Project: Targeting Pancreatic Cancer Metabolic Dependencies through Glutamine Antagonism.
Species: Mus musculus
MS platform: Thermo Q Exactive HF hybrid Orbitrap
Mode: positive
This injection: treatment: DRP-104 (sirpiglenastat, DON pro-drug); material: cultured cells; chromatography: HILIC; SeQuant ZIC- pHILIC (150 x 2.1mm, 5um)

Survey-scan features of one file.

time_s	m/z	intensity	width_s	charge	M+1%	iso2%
699	251.0362	8.6e4	8	-	-	-
699	117.0661	8.0e4	13	-	-	-
699	391.1811	6.6e4	16	-	-	-
699	109.0764	6.4e4	19	-	-	-
699	134.0447	5.6e4	10	-	-	-
699	190.0706	4.5e4	7	-	-	-
700	398.0317	9.4e4	9	-	-	-
700	108.0116	6.2e4	12	-	-	-
700	127.0215	4.2e4	8	-	-	-
700	233.0764	3.6e4	9	-	-	-
700	773.0760	3.5e4	5	-	-	-
702	147.9836	7.8e4	75	-	-	-
702	72.0451	6.4e4	12	-	-	-
702	420.0140	6.1e4	9	-	-	-
702	523.0462	6.0e4	9	-	-	-
702	167.0485	4.2e4	10	-	-	-
702	121.9663	3.8e4	39	-	-	-
703	484.1046	9.6e4	11	-	-	-
703	316.9815	5.6e4	12	-	-	-
703	301.1419	4.5e4	9	-	-	-
703	748.6101	4.2e4	10	-	-	-
704	194.1175	4.5e4	12	-	-	-
704	245.0764	4.1e4	9	-	-	-
704	143.0815	3.6e4	14	-	-	-
704	506.0869	3.3e4	14	-	-	-
706	212.0406	1.2e5	5	-	-	-
706	87.0559	8.4e4	12	-	-	-
706	137.0457	4.1e4	13	-	-	-
707	155.0427	2.2e5	10	-	-	-
707	212.1502	1.8e5	16	-	-	-
707	148.0268	1.6e5	4	-	-	-
707	77.9842	1.4e5	10	-	-	-
707	78.0073	1.3e5	8	-	-	-
707	263.0732	5.7e4	8	-	-	-
707	147.9945	4.9e4	10	-	-	-
707	204.1341	3.5e4	7	-	-	-
708	202.0705	1.4e5	14	-	-	-
708	100.0760	8.9e4	18	-	-	-
708	814.6300	8.8e4	28	-	-	-
708	584.1577	7.4e4	6	-	-	-
708	84.0589	6.4e4	14	-	-	-
708	546.2007	6.4e4	18	-	-	-
708	236.0729	6.0e4	11	-	-	-
708	212.2063	6.0e4	18	-	-	-
708	381.0728	5.9e4	7	-	-	-
708	212.8287	5.3e4	18	-	-	-
708	144.0656	4.2e4	44	-	-	-
710	107.0656	2.3e5	12	-	-	-
710	85.0290	1.8e5	12	-	-	-
710	353.0507	1.4e5	8	-	-	-
710	158.1539	1.2e5	27	-	-	-
710	423.1815	1.1e5	20	-	-	-
710	226.0371	1.0e5	12	-	-	-
710	79.0424	7.4e4	14	-	-	-
710	721.5916	6.4e4	11	-	-	-
710	779.2710	6.3e4	8	-	-	-
710	400.2430	5.3e4	23	-	-	-
710	244.1653	4.5e4	19	-	-	-
710	313.1748	4.0e4	47	-	-	-
710	268.1033	3.9e4	30	-	-	-
710	96.0448	3.5e4	40	-	-	-
710	735.5698	3.2e4	16	-	-	-
710	148.0818	3.2e4	8	-	-	-
711	212.0388	2.0e5	11	-	-	-
711	121.8681	1.8e5	6	-	-	-
711	130.0230	1.2e5	8	-	-	-
711	275.1049	1.1e5	18	-	-	-
711	329.1922	9.0e4	18	-	-	-
711	153.0708	8.3e4	11	-	-	-
711	101.0601	8.2e4	11	-	-	-
711	78.0182	8.1e4	27	-	-	-
711	306.1285	7.6e4	14	-	-	-
711	359.1471	7.0e4	8	-	-	-
711	719.5749	5.5e4	11	-	-	-
711	371.3141	3.9e4	26	-	-	-
713	77.9962	2.1e5	7	-	-	-
713	121.8896	1.9e5	17	-	-	-
713	77.9843	1.7e5	8	-	-	-
713	353.1073	1.6e5	14	-	-	-
713	131.0339	1.5e5	14	-	-	-
713	375.0889	1.4e5	11	-	-	-
713	78.0183	1.4e5	14	-	-	-
713	513.1372	9.6e4	29	-	-	-
713	85.0420	8.2e4	11	-	-	-
713	121.9128	7.0e4	16	-	-	-
713	147.6685	5.6e4	7	-	-	-
713	125.0711	4.7e4	48	-	-	-
713	113.0712	4.5e4	39	-	-	-
714	148.0923	2.4e5	7	-	-	-
714	77.9737	1.3e5	11	-	-	-
714	331.0692	1.1e5	11	-	-	-
714	166.0624	1.1e5	5	-	-	-
714	80.9738	8.6e4	10	-	-	-
714	748.6177	7.8e4	18	-	-	-
714	147.9956	7.6e4	8	-	-	-
714	121.8033	5.0e4	17	-	-	-
714	87.2289	3.9e4	14	-	-	-
715	77.9849	2.5e5	11	-	-	-
715	77.9966	2.4e5	17	-	-	-
715	148.0286	1.6e5	5	-	-	-
715	77.9734	1.2e5	13	-	-	-
715	78.0017	1.1e5	14	-	-	-
715	121.8251	1.1e5	17	-	-	-
715	130.0771	8.9e4	8	-	-	-
715	329.0043	8.4e4	32	-	-	-
715	184.4845	7.6e4	17	-	-	-
715	327.5713	7.4e4	10	-	-	-
715	147.6348	6.4e4	11	-	-	-
715	148.4876	5.0e4	10	-	-	-
715	93.7252	5.0e4	10	-	-	-
715	77.9624	4.5e4	13	-	-	-
715	171.1380	4.1e4	39	-	-	-
717	78.0081	2.4e5	17	-	-	-
717	77.9975	2.1e5	6	-	-	-
717	78.0200	1.3e5	6	-	-	-
717	184.1148	1.2e5	10	-	-	-
717	297.5877	1.2e5	23	-	-	-
717	184.0229	1.1e5	28	-	-	-
717	78.0006	8.2e4	23	-	-	-
717	420.3301	6.0e4	11	-	-	-
718	184.1102	1.5e5	13	-	-	-
718	183.9764	1.4e5	21	-	-	-
718	77.9740	1.3e5	14	-	-	-
718	183.9923	1.0e5	8	-	-	-
718	184.2487	9.4e4	29	-	-	-
718	487.3101	8.1e4	14	-	-	-
718	93.7276	5.2e4	17	-	-	-
718	300.0063	5.0e4	11	-	-	-
718	125.6106	3.4e4	9	-	-	-
720	77.9986	2.4e5	7	-	-	-
720	345.1044	2.2e5	13	-	-	-
720	207.0587	1.9e5	25	-	-	-
720	185.1216	1.3e5	22	-	-	-
720	121.9155	1.3e5	15	-	-	-
720	183.8953	1.3e5	15	-	-	-
720	308.5781	1.2e5	13	-	-	-
720	78.0207	1.1e5	18	-	-	-
720	121.8816	1.1e5	6	-	-	-
720	78.0041	9.8e4	10	-	-	-
720	78.0112	9.2e4	7	-	-	-
720	579.2291	8.8e4	14	-	-	-
720	77.9881	8.7e4	27	-	-	-
720	121.8761	8.4e4	19	-	-	-
720	572.1860	8.3e4	14	-	-	-
720	77.9820	8.0e4	23	-	-	-
720	121.8964	7.0e4	10	-	-	-
720	121.8441	6.6e4	18	-	-	-
720	138.0547	6.1e4	19	-	-	-
720	370.1458	5.8e4	14	-	-	-
720	121.7817	4.4e4	19	-	-	-
720	121.8593	3.6e4	14	-	-	-
720	121.9662	3.5e4	17	-	-	-
721	449.0868	2.5e5	20	-	-	-
721	78.0097	1.9e5	7	-	-	-
721	121.8751	1.7e5	10	-	-	-
721	77.9999	1.6e5	6	-	-	-
721	77.9890	1.2e5	10	-	-	-
721	487.0711	1.2e5	11	-	-	-
721	80.9739	1.1e5	10	-	-	-
721	78.0121	1.1e5	4	-	-	-
721	367.2661	9.1e4	18	-	-	-
721	77.9900	7.9e4	14	-	-	-
721	121.8820	7.5e4	11	-	-	-
721	355.2870	6.9e4	25	-	-	-
721	121.8373	6.0e4	16	-	-	-
721	121.8654	5.9e4	11	-	-	-
721	592.1594	5.9e4	9	-	-	-
721	77.9693	5.8e4	9	-	-	-
721	87.2292	5.5e4	27	-	-	-
721	121.8996	5.3e4	11	-	-	-
721	77.9581	4.7e4	13	-	-	-
721	77.9525	4.5e4	15	-	-	-
723	166.0263	2.3e5	20	-	-	-
723	487.4813	1.9e5	24	-	-	-
723	121.8803	1.3e5	7	-	-	-
723	78.0026	1.3e5	13	-	-	-
723	171.1490	1.1e5	19	-	-	-
723	183.3107	1.0e5	19	-	-	-
723	184.8407	9.1e4	19	-	-	-
723	202.9771	8.8e4	45	-	-	-
723	77.9625	7.1e4	27	-	-	-
723	121.8839	6.2e4	42	-	-	-
723	307.5742	5.7e4	13	-	-	-
723	287.0211	5.4e4	19	-	-	-
723	121.9023	5.2e4	29	-	-	-
724	140.0106	1.6e5	15	-	-	-
724	78.0200	1.6e5	11	-	-	-
724	77.9745	1.5e5	15	-	-	-
724	79.0437	1.4e5	11	-	-	-
724	119.0582	9.1e4	11	-	-	-
724	121.8409	6.3e4	31	-	-	-
724	184.8382	6.0e4	18	-	-	-
724	167.0700	5.6e4	9	-	-	-
724	77.9516	4.9e4	35	-	-	-
724	72.0563	3.9e4	10	-	-	-
726	77.9973	1.8e5	11	-	-	-
726	101.0348	1.7e5	13	-	-	-
726	172.1160	1.5e5	21	-	-	-
726	166.0626	1.5e5	17	-	-	-
726	121.8264	1.4e5	19	-	-	-
726	228.1955	9.1e4	73	-	-	-
726	78.0049	7.8e4	26	-	-	-
726	121.8041	5.8e4	29	-	-	-
726	77.9704	5.1e4	34	-	-	-
727	184.0419	2.1e5	24	-	-	-
727	140.0107	2.0e5	32	-	-	-
727	71.0735	1.0e5	22	-	-	-
727	183.6619	9.5e4	29	-	-	-
727	78.0146	9.4e4	10	-	-	-
727	78.0028	9.4e4	22	-	-	-
727	213.1233	7.9e4	21	-	-	-
727	121.8865	7.6e4	23	-	-	-
727	77.9639	7.1e4	13	-	-	-
727	100.0509	6.3e4	12	-	-	-
727	121.8533	5.9e4	36	-	-	-
728	487.4903	2.4e5	28	-	-	-
728	92.0469	1.9e5	15	-	-	-
728	184.1235	1.9e5	14	-	-	-
728	399.1280	1.8e5	12	-	-	-
728	77.9752	1.7e5	7	-	-	-
728	121.8506	1.7e5	8	-	-	-
728	473.1374	1.5e5	24	-	-	-
728	421.1096	1.3e5	11	-	-	-
728	116.0344	1.1e5	10	-	-	-
728	121.8830	9.2e4	18	-	-	-
728	734.5667	9.2e4	15	-	-	-
728	74.0243	8.9e4	12	-	-	-
728	487.6678	8.5e4	27	-	-	-
728	183.3081	8.5e4	15	-	-	-
728	443.0916	7.9e4	15	-	-	-
728	184.8433	7.8e4	14	-	-	-
728	237.9108	7.2e4	33	-	-	-
728	487.3141	7.1e4	21	-	-	-
728	93.7281	6.9e4	15	-	-	-
728	78.0427	5.5e4	28	-	-	-
729	238.0446	1.3e5	13	-	-	-
729	561.0806	9.6e4	14	-	-	-
729	121.8780	9.4e4	29	-	-	-
729	121.9161	9.2e4	25	-	-	-
729	121.8267	8.4e4	28	-	-	-
729	121.9038	6.5e4	14	-	-	-
729	879.7449	4.3e4	6	-	-	-
731	183.5303	2.5e5	8	-	-	-
731	78.0093	2.5e5	5	-	-	-
731	183.8933	9.0e4	23	-	-	-
731	231.1336	7.5e4	34	-	-	-
731	397.1648	6.6e4	26	-	-	-
731	765.1246	6.3e4	10	-	-	-
731	78.0157	5.7e4	51	-	-	-
731	257.1489	5.7e4	37	-	-	-
731	151.0614	4.4e4	11	-	-	-
732	77.9870	2.3e5	8	-	-	-
732	77.9980	2.0e5	9	-	-	-
732	264.0542	1.1e5	37	-	-	-
732	743.1430	9.1e4	11	-	-	-
732	128.0707	4.9e4	27	-	-	-
732	943.6469	4.5e4	9	-	-	-
732	111.0555	4.4e4	32	-	-	-
732	160.1807	4.0e4	12	-	-	-
733	78.0201	1.3e5	5	-	-	-
733	309.1284	1.1e5	14	-	-	-
733	360.1488	8.5e4	21	-	-	-
733	361.0740	8.4e4	14	-	-	-
733	371.3144	5.5e4	23	-	-	-
733	77.9631	4.9e4	14	-	-	-
733	719.5763	4.4e4	26	-	-	-
733	307.5747	3.7e4	6	-	-	-
734	184.0438	2.1e5	28	-	-	-
734	582.2088	5.6e4	11	-	-	-
734	748.6147	5.3e4	23	-	-	-
734	77.9823	5.0e4	19	-	-	-
734	146.1652	3.6e4	11	-	-	-
736	83.0610	1.7e5	24	-	-	-
736	103.9558	1.4e5	61	-	-	-
736	204.0867	8.8e4	28	-	-	-
736	86.0647	5.4e4	9	-	-	-
736	212.2063	4.7e4	22	-	-	-
736	378.0681	4.3e4	6	-	-	-
736	139.0502	4.1e4	44	-	-	-
736	77.9909	3.8e4	14	-	-	-
737	207.0589	1.5e5	9	-	-	-
737	489.1130	1.3e5	13	-	-	-
737	331.1102	9.8e4	10	-	-	-
737	113.0711	6.5e4	44	-	-	-
738	298.0961	6.1e4	19	-	-	-
738	166.0626	5.9e4	21	-	-	-
738	445.1636	5.6e4	13	-	-	-
738	121.8414	5.5e4	22	-	-	-
738	401.1392	5.2e4	19	-	-	-
738	458.0550	4.5e4	8	-	-	-
740	184.6186	1.3e5	12	-	-	-
740	184.0395	1.2e5	11	-	-	-
740	173.0206	7.6e4	14	-	-	-
740	176.1025	7.1e4	13	-	-	-
740	109.0763	7.0e4	236	-	-	-
740	253.0078	6.4e4	8	-	-	-
741	250.0929	1.9e5	16	-	-	-
741	77.9975	1.3e5	14	-	-	-
741	159.0764	1.2e5	11	-	-	-
741	436.0731	1.0e5	14	-	-	-
741	271.1028	8.9e4	11	-	-	-
741	176.1032	8.2e4	13	-	-	-
741	78.0215	5.4e4	12	-	-	-
741	243.2064	4.9e4	22	-	-	-
741	125.1074	4.6e4	30	-	-	-
741	610.2303	4.0e4	9	-	-	-
742	121.8489	1.9e5	12	-	-	-
742	172.1160	8.5e4	5	-	-	-
742	228.0370	7.2e4	18	-	-	-
742	183.3098	5.0e4	17	-	-	-
742	313.1749	4.3e4	40	-	-	-
742	184.8420	4.1e4	16	-	-	-
743	542.0876	4.3e4	23	-	-	-
743	118.0653	4.0e4	21	-	-	-
745	428.1778	5.3e4	16	-	-	-
745	530.0900	5.2e4	12	-	-	-
745	580.0722	5.2e4	15	-	-	-
745	198.1238	4.9e4	21	-	-	-
745	114.0552	4.7e4	35	-	-	-
745	241.1542	4.2e4	35	-	-	-
745	127.0503	3.9e4	8	-	-	-
746	121.8714	1.7e5	11	-	-	-
746	121.8943	1.3e5	6	-	-	-
746	365.2061	8.9e4	26	-	-	-
746	166.0266	8.1e4	10	-	-	-
746	787.6664	6.7e4	68	-	-	-
746	188.0547	6.6e4	10	-	-	-
746	99.0557	4.9e4	115	-	-	-
746	790.6208	4.4e4	29	-	-	-
746	420.1176	4.0e4	22	-	-	-
747	340.0270	1.8e5	39	-	-	-
747	168.0689	1.4e5	33	-	-	-
747	327.0071	6.3e4	36	-	-	-
747	558.0896	6.0e4	13	-	-	-
747	190.1069	4.0e4	23	-	-	-
747	219.0971	3.7e4	8	-	-	-
747	112.0395	3.4e4	34	-	-	-
747	217.1070	3.3e4	27	-	-	-
749	651.0909	7.5e4	12	-	-	-
749	456.1997	7.4e4	14	-	-	-
749	814.6299	6.1e4	21	-	-	-
749	329.0043	5.5e4	143	-	-	-
749	124.0870	5.3e4	35	-	-	-
749	815.6970	4.7e4	28	1	56	-
749	770.6030	4.4e4	19	-	-	-
749	419.3139	3.5e4	12	-	-	-
750	213.0154	1.6e5	13	-	-	-
750	77.9845	1.2e5	6	-	-	-
750	96.0448	5.7e4	20	-	-	-
750	230.0418	5.0e4	9	-	-	-
750	788.6697	4.1e4	27	-	-	-
750	158.0810	3.4e4	26	-	-	-
750	125.0711	3.3e4	22	-	-	-
751	297.0475	2.3e5	13	-	-	-
751	395.1078	1.6e5	12	-	-	-
751	813.6823	1.4e5	28	-	-	-
751	184.0473	1.2e5	7	-	-	-
751	629.1079	1.1e5	9	-	-	-
751	423.1289	6.6e4	10	-	-	-
751	290.0195	6.4e4	12	-	-	-
751	775.6384	6.2e4	25	-	-	-
751	217.0818	6.0e4	13	-	-	-
751	703.5727	4.5e4	36	-	-	-
751	249.1076	4.3e4	17	-	-	-
751	355.2873	4.0e4	31	-	-	-
751	78.0210	4.0e4	10	-	-	-
751	745.5914	4.0e4	30	-	-	-
751	228.2317	3.8e4	213	-	-	-
751	211.4234	3.4e4	23	-	-	-
751	375.0246	3.2e4	14	-	-	-
753	77.9862	1.4e5	19	-	-	-
753	526.0931	1.3e5	9	-	-	-
753	548.0748	8.5e4	8	-	-	-
753	347.0242	6.8e4	19	-	-	-
753	121.8264	5.5e4	21	-	-	-
753	758.5678	4.8e4	31	-	-	-
753	170.1176	3.8e4	107	-	-	-
754	260.0524	2.1e5	13	-	-	-
754	393.0349	1.1e5	17	-	-	-
754	121.8721	1.1e5	28	-	-	-
754	353.0134	1.1e5	18	-	-	-
754	78.0200	6.4e4	16	-	-	-
754	762.5901	5.5e4	21	-	-	-
754	202.1799	4.6e4	21	-	-	-
754	171.1381	4.1e4	39	-	-	-
754	132.0657	3.3e4	9	-	-	-
755	415.0170	1.3e5	20	-	-	-
755	548.1268	1.2e5	20	-	-	-
755	216.0142	9.4e4	16	-	-	-
755	359.0215	8.8e4	23	-	-	-
755	234.0245	4.9e4	18	-	-	-
755	194.1177	4.1e4	146	-	-	-
755	184.0215	4.1e4	13	-	-	-
755	519.1779	3.9e4	22	-	-	-
755	252.1436	3.6e4	16	-	-	-
756	121.8497	1.2e5	6	-	-	-
756	748.6178	6.0e4	12	-	-	-
756	100.0220	4.9e4	14	-	-	-
756	324.0582	4.2e4	15	-	-	-
756	103.0256	4.2e4	13	-	-	-
